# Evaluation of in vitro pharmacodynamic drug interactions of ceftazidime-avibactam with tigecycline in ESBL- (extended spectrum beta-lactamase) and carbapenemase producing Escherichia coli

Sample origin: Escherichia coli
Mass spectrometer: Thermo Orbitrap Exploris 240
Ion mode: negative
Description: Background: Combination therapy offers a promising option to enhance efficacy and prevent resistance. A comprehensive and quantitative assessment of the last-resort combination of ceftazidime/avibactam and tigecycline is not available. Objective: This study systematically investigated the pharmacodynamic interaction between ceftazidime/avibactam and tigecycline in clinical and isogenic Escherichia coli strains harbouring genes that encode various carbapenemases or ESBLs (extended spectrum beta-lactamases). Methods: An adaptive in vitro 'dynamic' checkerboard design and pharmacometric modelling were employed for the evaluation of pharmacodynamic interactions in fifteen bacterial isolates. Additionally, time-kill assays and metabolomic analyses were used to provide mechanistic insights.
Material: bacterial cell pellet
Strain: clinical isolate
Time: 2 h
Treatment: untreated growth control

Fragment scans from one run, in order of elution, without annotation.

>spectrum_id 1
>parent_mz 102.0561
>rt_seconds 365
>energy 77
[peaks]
77.476 , 3747
102.057 , 9999

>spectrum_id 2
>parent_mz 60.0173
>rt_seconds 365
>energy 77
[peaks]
60.017 , 9999

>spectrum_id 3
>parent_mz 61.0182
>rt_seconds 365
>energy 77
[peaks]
61.018 , 9999

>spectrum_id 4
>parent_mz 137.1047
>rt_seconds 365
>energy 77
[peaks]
80.965 , 121
93.035 , 539
137.105 , 9999

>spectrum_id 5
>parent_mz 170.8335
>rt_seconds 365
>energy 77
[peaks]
41.169 , 772
81.712 , 757
85.150 , 684
88.606 , 756
100.832 , 810
148.478 , 762
170.834 , 9999

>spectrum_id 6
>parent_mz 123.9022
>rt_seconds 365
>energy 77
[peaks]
44.941 , 662
45.549 , 640
54.233 , 684
95.421 , 684
105.065 , 624
123.902 , 9999

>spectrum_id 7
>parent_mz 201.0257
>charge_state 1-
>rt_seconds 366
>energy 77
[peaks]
59.014 , 9999
157.036 , 727
201.025 , 751

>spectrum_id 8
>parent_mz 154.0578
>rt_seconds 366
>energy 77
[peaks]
48.000 , 9999

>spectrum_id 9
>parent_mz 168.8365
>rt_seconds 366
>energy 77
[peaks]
40.786 , 682
55.878 , 669
73.926 , 583
125.265 , 716
131.613 , 687
153.918 , 617
168.836 , 9999

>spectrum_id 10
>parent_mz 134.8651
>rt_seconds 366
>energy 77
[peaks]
50.060 , 261
51.970 , 277
82.016 , 302
134.866 , 9999

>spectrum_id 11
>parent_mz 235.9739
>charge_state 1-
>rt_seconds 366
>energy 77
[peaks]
57.993 , 583
59.014 , 9999
154.058 , 1648
192.115 , 723

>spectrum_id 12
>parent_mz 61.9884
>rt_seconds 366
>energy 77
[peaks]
45.994 , 665
61.988 , 9999

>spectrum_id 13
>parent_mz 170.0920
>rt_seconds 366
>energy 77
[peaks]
72.009 , 4550
80.917 , 1639
147.833 , 1269
153.066 , 9999
170.092 , 4677

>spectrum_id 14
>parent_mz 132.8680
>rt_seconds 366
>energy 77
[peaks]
40.009 , 425
49.814 , 399
64.319 , 354
74.065 , 416
92.173 , 395
132.868 , 9999

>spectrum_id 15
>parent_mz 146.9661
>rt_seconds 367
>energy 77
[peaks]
61.988 , 9999

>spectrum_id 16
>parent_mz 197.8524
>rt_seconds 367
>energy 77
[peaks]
61.988 , 9999
197.853 , 439

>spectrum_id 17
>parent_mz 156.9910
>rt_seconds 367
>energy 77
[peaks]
45.736 , 683
53.381 , 559
55.715 , 604
55.794 , 632
59.014 , 9999
60.150 , 618
88.084 , 648

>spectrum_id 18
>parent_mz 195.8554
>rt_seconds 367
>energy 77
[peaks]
61.988 , 9999

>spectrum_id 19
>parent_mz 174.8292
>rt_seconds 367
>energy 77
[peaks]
59.014 , 1066
67.997 , 803
73.940 , 864
174.829 , 9999

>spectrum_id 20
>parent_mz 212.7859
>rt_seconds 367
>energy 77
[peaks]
78.919 , 9999
212.786 , 3549

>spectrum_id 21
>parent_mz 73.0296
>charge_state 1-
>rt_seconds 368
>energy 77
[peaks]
59.342 , 550
73.030 , 9999

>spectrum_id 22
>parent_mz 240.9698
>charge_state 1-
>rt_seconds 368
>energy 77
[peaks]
59.014 , 9999
61.988 , 1117
88.891 , 456
138.892 , 485

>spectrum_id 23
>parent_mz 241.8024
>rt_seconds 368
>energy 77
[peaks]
61.988 , 9999
241.802 , 495

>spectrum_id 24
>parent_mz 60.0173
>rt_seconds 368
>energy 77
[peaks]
60.017 , 9999

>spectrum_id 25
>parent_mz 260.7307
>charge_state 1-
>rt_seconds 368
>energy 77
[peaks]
78.919 , 7875
80.917 , 9999
260.731 , 4875

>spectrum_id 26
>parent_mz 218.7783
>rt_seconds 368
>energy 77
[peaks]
78.919 , 3852
80.917 , 9999
218.779 , 5493

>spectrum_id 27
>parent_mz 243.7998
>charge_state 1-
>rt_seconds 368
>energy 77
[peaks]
61.988 , 9999
243.800 , 431

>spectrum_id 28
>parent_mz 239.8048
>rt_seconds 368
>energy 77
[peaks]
61.988 , 9999
239.804 , 457

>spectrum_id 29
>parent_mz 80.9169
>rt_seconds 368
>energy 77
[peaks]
42.312 , 279
43.173 , 244
54.652 , 262
80.917 , 9999

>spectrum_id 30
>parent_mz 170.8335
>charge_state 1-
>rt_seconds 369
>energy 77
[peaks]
73.683 , 209
170.834 , 9999

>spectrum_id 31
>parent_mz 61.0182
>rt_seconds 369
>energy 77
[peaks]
61.018 , 9999

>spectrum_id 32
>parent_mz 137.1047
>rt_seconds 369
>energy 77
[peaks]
93.035 , 245
137.105 , 9999

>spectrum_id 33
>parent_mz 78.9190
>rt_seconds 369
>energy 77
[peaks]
78.919 , 9999

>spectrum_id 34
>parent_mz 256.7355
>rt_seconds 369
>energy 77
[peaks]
78.919 , 9999
256.736 , 3708

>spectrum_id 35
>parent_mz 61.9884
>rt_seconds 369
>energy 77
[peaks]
45.994 , 671
61.988 , 9999

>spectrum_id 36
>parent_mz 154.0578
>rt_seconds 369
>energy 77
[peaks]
48.000 , 9999

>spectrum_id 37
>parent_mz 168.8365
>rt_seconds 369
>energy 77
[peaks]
58.591 , 535
62.959 , 426
63.602 , 426
150.678 , 406
168.837 , 9999

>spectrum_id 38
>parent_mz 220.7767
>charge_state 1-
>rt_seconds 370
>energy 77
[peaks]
59.014 , 654
77.014 , 402
78.919 , 4267
80.917 , 9999

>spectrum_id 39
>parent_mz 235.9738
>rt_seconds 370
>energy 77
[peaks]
59.014 , 9999
64.507 , 675
84.317 , 748
94.926 , 691
95.342 , 760
102.610 , 688
110.682 , 697
120.543 , 731
154.058 , 4597

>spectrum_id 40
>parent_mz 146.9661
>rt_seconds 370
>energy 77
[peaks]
61.988 , 9999

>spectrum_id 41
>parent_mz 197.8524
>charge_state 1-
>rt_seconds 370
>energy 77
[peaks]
45.993 , 430
61.988 , 9999

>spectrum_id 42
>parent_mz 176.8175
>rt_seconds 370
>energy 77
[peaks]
78.919 , 5229
82.838 , 584
176.817 , 9999

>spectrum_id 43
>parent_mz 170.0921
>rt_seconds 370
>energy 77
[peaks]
72.009 , 4021
80.917 , 2697
109.076 , 2032
153.066 , 9999
170.092 , 5043

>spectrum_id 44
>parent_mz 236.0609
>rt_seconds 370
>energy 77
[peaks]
59.014 , 9999
112.908 , 610
114.071 , 574
154.058 , 3659

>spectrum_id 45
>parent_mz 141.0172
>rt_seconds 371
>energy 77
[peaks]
59.014 , 9999

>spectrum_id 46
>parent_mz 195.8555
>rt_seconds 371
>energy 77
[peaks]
45.994 , 592
61.988 , 9999

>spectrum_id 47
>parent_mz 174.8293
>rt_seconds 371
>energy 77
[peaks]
54.380 , 751
70.799 , 897
109.774 , 861
166.504 , 794
174.829 , 9999

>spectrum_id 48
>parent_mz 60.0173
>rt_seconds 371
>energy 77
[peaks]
59.014 , 57
60.017 , 9999

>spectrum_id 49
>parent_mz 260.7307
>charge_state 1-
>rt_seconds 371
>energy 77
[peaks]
78.919 , 8012
80.917 , 9999
260.731 , 7055

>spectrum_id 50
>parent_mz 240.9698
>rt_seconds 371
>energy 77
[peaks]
59.014 , 9999
61.988 , 1673
78.919 , 651

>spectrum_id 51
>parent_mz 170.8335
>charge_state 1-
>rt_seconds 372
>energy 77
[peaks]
47.926 , 208
73.934 , 192
146.820 , 161
170.834 , 9999
